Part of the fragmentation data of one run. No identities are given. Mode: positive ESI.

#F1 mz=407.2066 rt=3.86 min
81.071 37
91.055 70
103.055 56
109.066 42
131.050 33
159.044 340
177.055 402
177.128 62
203.108 44
207.065 999
221.081 34
247.097 350
329.177 42
343.191 140
345.207 32
347.187 70
353.175 31
371.186 503
389.197 367
407.208 42

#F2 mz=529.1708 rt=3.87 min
81.071 57
91.055 42
159.044 224
177.055 268
195.065 257
207.065 999
209.044 38
275.128 120
285.112 105
303.123 430
321.133 894
511.160 100

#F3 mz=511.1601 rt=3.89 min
66.017 34
81.071 46
91.055 62
103.055 45
159.044 234
163.039 33
177.055 307
195.065 213
207.065 999
275.128 110
285.112 98
303.123 222
321.134 716
511.160 199

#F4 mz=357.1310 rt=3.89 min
66.098 8
229.047 134
357.131 999

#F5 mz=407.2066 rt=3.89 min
65.934 95
81.071 45
91.055 55
103.055 49
109.065 45
159.044 298
177.055 363
177.128 42
207.065 999
247.097 386
329.174 43
343.190 137
347.184 48
371.186 442
389.196 351
407.207 58

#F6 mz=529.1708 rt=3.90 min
81.071 59
91.055 50
103.055 38
159.044 197
177.055 324
195.065 251
207.065 999
275.128 129
285.113 112
303.122 351
321.133 843
511.162 104

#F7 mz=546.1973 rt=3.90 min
65.899 100
159.044 248
177.055 313
195.065 242
207.065 999
209.044 56
275.128 215
285.113 128
303.123 363
321.133 766
511.161 219
529.170 186
546.203 31

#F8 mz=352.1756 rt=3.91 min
159.044 289
177.055 280
207.065 999
275.128 148
303.124 82
317.175 33
321.133 518
335.149 290

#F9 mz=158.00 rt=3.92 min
78.998 150
97.008 500
106.992 273
125.003 999
139.018 47
148.019 35

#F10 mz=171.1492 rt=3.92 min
55.055 85
69.071 41
72.045 509
83.086 127
84.045 38
89.072 553
97.008 55
126.955 26
135.117 23
144.966 36
148.018 69
171.149 999

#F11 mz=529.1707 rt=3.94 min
65.901 78
81.071 60
103.055 39
159.044 226
177.055 356
195.065 200
207.065 999
209.045 39
275.128 117
285.112 81
303.123 322
321.133 748
511.161 72

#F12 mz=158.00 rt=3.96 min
78.998 154
97.008 496
106.992 289
125.003 999
139.018 41
148.019 34
158.003 30

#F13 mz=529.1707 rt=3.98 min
79.055 32
81.070 59
103.055 39
159.044 201
177.055 312
195.065 242
207.065 999
209.045 43
275.128 143
285.112 110
303.123 342
321.133 799
511.162 99

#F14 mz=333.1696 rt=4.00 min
91.055 64
103.055 63
139.112 69
159.044 285
177.055 315
207.065 999
315.159 42
333.170 547

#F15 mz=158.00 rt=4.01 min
78.998 154
97.008 482
106.992 286
125.003 999
139.018 40
148.019 34

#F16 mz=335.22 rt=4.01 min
91.055 17
159.044 57
177.055 68
195.066 7
207.065 224
208.068 20
209.071 17
275.128 30
303.122 16
317.176 25
321.133 102
335.219 999

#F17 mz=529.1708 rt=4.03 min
159.044 234
177.055 262
195.065 235
207.065 999
275.128 126
285.113 68
303.123 290
321.134 742
511.159 108

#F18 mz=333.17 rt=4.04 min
91.055 47
103.055 55
139.112 56
159.044 268
177.055 330
207.065 999
315.159 39
333.170 589

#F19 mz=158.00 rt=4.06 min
78.998 150
97.008 495
102.092 31
106.992 262
125.003 999
139.018 44
148.019 32

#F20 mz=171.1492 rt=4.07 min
55.055 97
69.071 33
72.045 539
83.086 138
84.045 56
89.072 576
97.008 41
120.024 21
126.956 34
130.008 30
144.967 24
148.018 41
171.149 999

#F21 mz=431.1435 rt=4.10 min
98.985 25
209.036 17
241.008 105
337.152 250
363.081 12
431.144 999

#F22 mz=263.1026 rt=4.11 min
101.071 35
107.050 142
129.066 33
148.076 61
157.061 999
176.071 156
204.066 36
263.103 91

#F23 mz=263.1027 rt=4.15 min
101.071 35
107.050 134
129.066 33
148.076 63
157.061 999
176.071 167
204.066 36
263.103 93

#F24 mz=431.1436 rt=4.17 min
98.985 41
209.035 8
241.007 102
337.153 243
363.082 17
383.139 9
431.144 999

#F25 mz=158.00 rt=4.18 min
78.998 147
97.008 507
102.092 32
106.992 284
125.003 999
139.018 46

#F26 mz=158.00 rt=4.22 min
78.998 147
97.008 481
102.092 31
106.992 273
125.003 999
139.018 46
148.019 35
158.003 34

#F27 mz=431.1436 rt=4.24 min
75.000 19
78.047 13
98.985 126
241.008 112
337.153 242
431.144 999

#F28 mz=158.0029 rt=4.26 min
78.998 152
97.008 494
102.092 31
106.992 289
125.003 999
139.018 44
148.019 45

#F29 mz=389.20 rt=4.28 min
81.071 55
91.055 54
103.055 53
109.065 38
159.044 298
159.117 40
165.128 32
177.055 336
177.127 117
207.065 999
221.081 33
247.097 374
343.191 183
353.176 61
371.186 685
389.196 296

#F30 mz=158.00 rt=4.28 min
78.998 143
97.008 485
102.092 32
106.992 284
125.003 999
139.018 50
148.019 36

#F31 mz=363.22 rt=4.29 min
66.059 81
159.044 191
177.055 251
207.065 999
221.081 84
263.127 88
345.206 307

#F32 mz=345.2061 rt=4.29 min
65.964 34
91.055 63
103.055 60
159.044 203
177.055 250
207.065 999
221.081 80
263.128 75
345.206 177

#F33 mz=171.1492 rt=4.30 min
55.055 81
67.095 24
69.071 30
72.045 522
83.086 124
84.045 25
89.072 573
97.008 48
126.955 24
130.008 29
148.018 74
171.149 999

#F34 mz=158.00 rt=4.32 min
78.998 134
97.008 476
102.092 44
106.992 251
125.003 999
139.018 46
148.019 36

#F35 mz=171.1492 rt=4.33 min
55.055 99
67.093 25
69.071 36
72.045 597
83.086 147
84.045 28
89.072 611
97.008 69
107.086 29
125.096 29
126.956 27
148.019 67
171.149 999

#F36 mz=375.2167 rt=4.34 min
67.055 101
81.071 37
91.055 51
95.086 332
103.055 40
109.102 31
137.132 51
159.044 293
177.055 335
207.065 999
221.081 53
247.097 680
357.206 313
375.217 655

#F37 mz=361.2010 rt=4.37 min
91.055 78
95.086 78
103.055 74
123.117 95
159.044 366
177.055 396
207.065 999
221.081 45
247.097 157
343.191 338
361.201 499

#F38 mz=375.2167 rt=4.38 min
65.900 58
67.055 115
81.070 31
91.055 57
95.086 317
103.055 41
109.102 48
137.132 73
159.044 263
177.055 325
207.065 999
221.081 56
247.097 696
357.206 307
375.217 609

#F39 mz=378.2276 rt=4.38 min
91.055 49
95.086 72
103.055 51
123.117 102
159.044 327
177.055 383
207.065 999
221.081 51
247.096 137
343.190 288
361.201 585

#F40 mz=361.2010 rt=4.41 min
91.055 76
95.086 71
103.055 78
123.117 91
159.044 340
177.055 407
207.065 999
221.081 40
247.097 185
343.191 317
361.201 505

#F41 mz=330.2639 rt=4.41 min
67.055 335
69.071 155
71.086 275
79.055 159
81.071 625
91.055 141
93.070 150
95.086 274
99.081 449
105.070 275
119.086 201
121.101 216
123.117 251
147.117 751
151.112 400
163.112 154
165.127 999
183.138 716
259.206 187
277.216 878
295.227 543
313.238 154

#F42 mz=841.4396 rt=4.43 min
105.034 93
117.070 112
238.122 74
260.105 89
292.094 622
529.210 999

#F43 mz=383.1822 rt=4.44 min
109.102 16
165.055 9
193.050 69
229.047 206
261.128 17
337.195 18
355.206 105
383.183 999

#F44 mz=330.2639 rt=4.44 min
67.055 114
69.071 128
71.086 122
81.071 502
91.055 101
93.070 93
95.086 210
99.081 254
105.070 253
119.086 82
121.102 104
123.117 307
147.117 829
151.112 356
163.113 188
165.127 942
179.144 85
183.138 745
259.206 91
277.217 999
295.227 657
313.238 245

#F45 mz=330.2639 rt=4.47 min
67.055 224
69.071 179
71.086 214
79.055 170
81.071 529
93.070 204
95.086 292
99.081 260
105.070 212
107.086 198
119.086 152
121.101 161
123.117 167
147.117 904
151.112 280
163.112 206
165.128 919
183.138 821
259.205 174
277.217 999
295.227 478
313.238 211

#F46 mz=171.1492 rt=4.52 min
55.055 76
69.071 35
72.045 560
83.086 120
88.953 32
89.072 590
93.058 22
94.061 25
97.008 37
126.955 21
130.008 25
148.018 42
171.149 999

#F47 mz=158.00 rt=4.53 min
78.998 147
97.008 505
102.092 34
106.992 285
125.003 999
139.018 35
148.019 34

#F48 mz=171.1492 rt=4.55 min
55.055 100
65.965 45
69.071 24
72.045 546
83.086 150
89.072 592
93.058 26
97.008 46
148.018 53
171.149 999

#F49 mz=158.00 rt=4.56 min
78.998 152
97.008 528
102.092 56
106.992 307
125.003 999
139.018 42
148.019 38

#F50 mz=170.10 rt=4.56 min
55.935 37
65.039 13
88.969 24
92.050 140
93.058 194
113.964 6
114.972 16
128.951 157
146.961 145
146.981 23
170.096 999

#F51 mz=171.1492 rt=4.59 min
55.055 90
69.071 35
72.045 542
83.086 158
89.072 601
94.061 26
97.008 37
126.956 25
148.019 47
171.149 999

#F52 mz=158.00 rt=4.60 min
78.998 140
97.008 491
102.092 46
106.992 274
125.003 999
139.018 39
148.019 38

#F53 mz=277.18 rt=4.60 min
57.071 196
79.055 16
93.070 17
123.044 19
163.076 16
179.107 115
219.138 18
235.170 488
277.180 999

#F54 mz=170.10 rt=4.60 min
55.935 27
65.039 15
88.969 19
92.050 141
93.058 202
114.972 8
128.951 167
146.962 138
146.982 17
153.070 8
170.097 999

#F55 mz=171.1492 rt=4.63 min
55.055 106
65.963 44
69.071 25
72.045 566
83.086 146
89.072 574
93.058 22
94.061 28
97.008 45
120.024 29
130.008 27
148.019 51
171.149 999

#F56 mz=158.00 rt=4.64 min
78.998 154
97.008 485
102.092 59
106.992 271
125.003 999
139.018 37
148.019 43

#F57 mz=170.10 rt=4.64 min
55.935 31
66.947 11
72.938 6
88.969 22
92.050 133
93.058 208
128.951 167
146.961 127
146.981 25
153.070 17
170.096 999

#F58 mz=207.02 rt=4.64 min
55.019 454
91.055 41
103.055 33
115.022 84
115.964 999
116.972 246
119.016 41
133.975 423
143.016 490
156.990 62
159.044 99
165.991 116
175.043 38
177.055 124
184.002 274

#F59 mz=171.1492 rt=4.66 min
55.055 95
65.964 60
72.045 566
83.086 142
89.072 639
93.058 24
97.008 27
126.955 31
130.008 32
148.018 39
171.149 999

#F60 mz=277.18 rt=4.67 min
57.071 204
93.070 22
179.106 122
217.158 14
235.169 453
277.180 999

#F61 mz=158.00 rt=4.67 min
78.998 163
97.008 504
102.092 58
106.992 276
125.003 999
139.018 42
148.019 46

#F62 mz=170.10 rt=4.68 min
55.935 24
65.039 8
66.948 16
88.969 15
92.050 141
93.058 199
128.951 153
146.961 121
146.981 20
148.977 6
153.070 8
170.096 999

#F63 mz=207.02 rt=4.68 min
55.019 410
91.055 34
103.055 70
115.022 101
115.964 999
116.972 219
119.016 33
133.975 427
143.016 467
156.991 70
159.044 41
165.991 94
177.055 120
184.001 256

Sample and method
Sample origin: Penicillium brevicompactum
MS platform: Q Exactive Plus
Study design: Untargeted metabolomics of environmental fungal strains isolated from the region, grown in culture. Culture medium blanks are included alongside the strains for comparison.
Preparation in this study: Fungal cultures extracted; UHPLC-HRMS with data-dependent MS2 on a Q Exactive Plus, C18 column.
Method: UHPLC-HRMS ddMS2 C18 Q Exactive Plus
Project: environmental fungi dataset 01
Keywords: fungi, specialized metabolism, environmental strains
